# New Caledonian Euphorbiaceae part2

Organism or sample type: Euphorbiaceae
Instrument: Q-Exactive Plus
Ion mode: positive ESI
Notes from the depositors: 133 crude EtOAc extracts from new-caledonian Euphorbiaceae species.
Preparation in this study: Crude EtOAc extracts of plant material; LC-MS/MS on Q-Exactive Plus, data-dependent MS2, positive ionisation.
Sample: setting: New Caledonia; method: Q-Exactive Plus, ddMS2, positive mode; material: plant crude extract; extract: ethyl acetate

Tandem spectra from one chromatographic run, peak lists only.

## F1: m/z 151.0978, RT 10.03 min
peak_mz: [67.0297, 68.0501, 69.0453, 83.0608, 109.0764, 110.0715, 111.0793, 124.0869, 134.0711, 151.0976]
h: [9, 10, 11, 9, 13, 49, 78, 17, 12, 100]

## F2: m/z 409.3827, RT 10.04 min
peak_mz: [81.0704, 95.0860, 107.0858, 109.1015, 121.1013, 123.1170, 135.1169, 137.1327, 149.1325, 308.8076]
h: [48, 100, 32, 63, 40, 36, 31, 54, 38, 27]

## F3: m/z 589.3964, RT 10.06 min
peak_mz: [250.1003, 289.1370, 306.1628, 365.1447, 421.2082, 477.2712, 478.2746, 533.3348, 534.3389, 589.3956]
h: [11, 21, 20, 6, 31, 47, 9, 33, 6, 100]

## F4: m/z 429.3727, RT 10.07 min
peak_mz: [57.0706, 71.0861, 85.1016, 149.0960, 163.1116, 164.0830, 165.0909, 177.0909, 191.1064, 205.1220]
h: [15, 13, 6, 10, 14, 12, 100, 11, 13, 13]

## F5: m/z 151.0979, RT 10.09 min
peak_mz: [67.0297, 68.0501, 69.0453, 83.0608, 109.0765, 110.0716, 111.0794, 124.0870, 134.0713, 151.0976]
h: [8, 9, 11, 9, 16, 48, 78, 17, 12, 100]

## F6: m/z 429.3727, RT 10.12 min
peak_mz: [57.0706, 71.0861, 85.1016, 149.0961, 163.1115, 164.0831, 165.0909, 177.0909, 191.1064, 205.1222]
h: [14, 12, 6, 10, 13, 12, 100, 13, 13, 12]

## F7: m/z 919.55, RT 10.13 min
peak_mz: [487.2115, 489.1911, 490.1924, 502.2343, 547.2337, 548.2408, 549.2477, 607.2546, 608.2578, 609.2640]
h: [8, 24, 9, 8, 24, 45, 19, 100, 60, 10]

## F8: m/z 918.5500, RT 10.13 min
peak_mz: [489.1917, 502.2389, 517.1805, 531.2445, 547.2344, 548.2414, 549.2465, 607.2548, 608.2579, 885.5491]
h: [18, 6, 5, 5, 22, 30, 7, 100, 23, 6]

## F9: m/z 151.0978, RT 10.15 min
peak_mz: [67.0297, 68.0501, 69.0454, 83.0609, 109.0765, 110.0716, 111.0795, 124.0871, 134.0713, 151.0977]
h: [11, 10, 11, 9, 15, 48, 85, 18, 12, 100]

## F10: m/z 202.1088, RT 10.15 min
peak_mz: [79.0296, 93.0451, 120.0558, 121.0639, 134.0715, 161.0822, 162.0879, 179.0926, 202.1088]
h: [5, 5, 17, 5, 5, 100, 5, 5, 14]

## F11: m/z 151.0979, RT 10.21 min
peak_mz: [67.0297, 68.0501, 69.0453, 83.0609, 109.0764, 110.0716, 111.0794, 124.0871, 134.0713, 151.0977]
h: [7, 10, 9, 8, 16, 46, 81, 15, 10, 100]

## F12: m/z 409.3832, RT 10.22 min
peak_mz: [81.0704, 95.0859, 107.0859, 109.1015, 121.1013, 123.1169, 135.1169, 137.1325, 149.1326, 163.1481]
h: [60, 100, 27, 68, 29, 40, 28, 61, 30, 20]

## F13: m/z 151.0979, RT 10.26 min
peak_mz: [67.0297, 68.0501, 69.0453, 83.0609, 109.0765, 110.0716, 111.0794, 124.0870, 134.0712, 151.0977]
h: [7, 9, 9, 9, 14, 48, 83, 17, 11, 100]

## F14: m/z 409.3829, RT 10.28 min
peak_mz: [81.0704, 95.0859, 107.0856, 109.1014, 121.1012, 123.1170, 135.1169, 137.1324, 149.1325, 308.8063]
h: [55, 100, 29, 72, 37, 39, 22, 51, 26, 24]

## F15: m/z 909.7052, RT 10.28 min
peak_mz: [81.0703, 95.0861, 317.2088, 331.1895, 333.2034, 334.2067, 349.1991]
h: [5, 5, 8, 4, 100, 10, 9]

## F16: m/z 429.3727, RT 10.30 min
peak_mz: [57.0706, 71.0861, 85.1017, 149.0961, 163.1116, 164.0832, 165.0910, 177.0911, 191.1066, 205.1224]
h: [13, 11, 7, 9, 13, 14, 100, 11, 11, 14]

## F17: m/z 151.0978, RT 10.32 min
peak_mz: [67.0296, 68.0500, 69.0453, 83.0608, 109.0764, 110.0715, 111.0793, 124.0870, 134.0712, 151.0976]
h: [9, 9, 9, 8, 14, 48, 78, 16, 11, 100]

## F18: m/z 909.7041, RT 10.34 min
peak_mz: [333.2033, 334.2068]
h: [100, 24]

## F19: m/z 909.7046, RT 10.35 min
peak_mz: [81.0704, 333.2036, 334.2062]
h: [4, 100, 10]

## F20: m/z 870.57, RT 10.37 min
peak_mz: [459.2174, 460.2236, 492.2511, 519.2382, 531.2390, 532.2463, 533.2546, 592.2675, 593.2755]
h: [19, 8, 4, 11, 8, 5, 100, 36, 55]

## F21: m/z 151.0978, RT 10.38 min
peak_mz: [67.0297, 68.0501, 69.0453, 83.0608, 109.0764, 110.0716, 111.0794, 124.0870, 134.0712, 151.0977]
h: [11, 10, 9, 8, 15, 47, 80, 16, 12, 100]

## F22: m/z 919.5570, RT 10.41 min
peak_mz: [475.2111, 477.2705, 491.2440, 503.2455, 504.2524, 518.2296, 519.2791, 531.2385, 535.2636, 563.2652]
h: [34, 53, 100, 46, 28, 41, 68, 28, 38, 78]

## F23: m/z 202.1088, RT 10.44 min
peak_mz: [79.0295, 93.0450, 120.0558, 121.0639, 134.0713, 161.0821, 162.0890, 175.0979, 179.0925, 202.1086]
h: [5, 5, 19, 5, 5, 100, 6, 4, 6, 20]

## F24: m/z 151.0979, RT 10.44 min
peak_mz: [67.0297, 68.0501, 69.0454, 83.0608, 109.0764, 110.0716, 111.0794, 124.0871, 134.0713, 151.0977]
h: [10, 9, 8, 8, 17, 46, 80, 16, 10, 100]

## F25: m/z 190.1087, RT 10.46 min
peak_mz: [67.0296, 80.0500, 107.0607, 108.0559, 122.0715, 148.0869, 149.0820, 150.0903, 163.0975, 190.1079]
h: [22, 30, 52, 20, 24, 70, 100, 41, 23, 69]

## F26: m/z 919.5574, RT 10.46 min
peak_mz: [475.2108, 477.2714, 491.2441, 503.2443, 504.2522, 518.2295, 519.2792, 531.2388, 535.2777, 563.2650]
h: [30, 39, 100, 42, 25, 47, 54, 22, 39, 71]

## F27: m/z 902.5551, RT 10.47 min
peak_mz: [503.2028, 517.2253, 519.2392, 534.1885, 547.2347, 563.2284, 564.2327, 565.2429, 595.2410, 623.2498]
h: [20, 18, 31, 12, 11, 100, 28, 10, 17, 15]

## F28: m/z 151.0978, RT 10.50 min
peak_mz: [67.0297, 68.0501, 69.0454, 83.0609, 109.0765, 110.0716, 111.0794, 124.0871, 134.0712, 151.0977]
h: [9, 9, 9, 8, 14, 47, 83, 16, 12, 100]

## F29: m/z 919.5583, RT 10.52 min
peak_mz: [452.2204, 475.2124, 477.2632, 491.2441, 503.2454, 518.2310, 519.2720, 535.2639, 563.2653, 651.2822]
h: [28, 46, 30, 67, 58, 100, 38, 42, 62, 31]

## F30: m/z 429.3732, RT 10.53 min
peak_mz: [57.0706, 71.0861, 149.0962, 163.1118, 164.0831, 165.0910, 177.0910, 191.1070, 205.1226, 311.2950]
h: [18, 12, 9, 12, 13, 100, 11, 11, 12, 8]
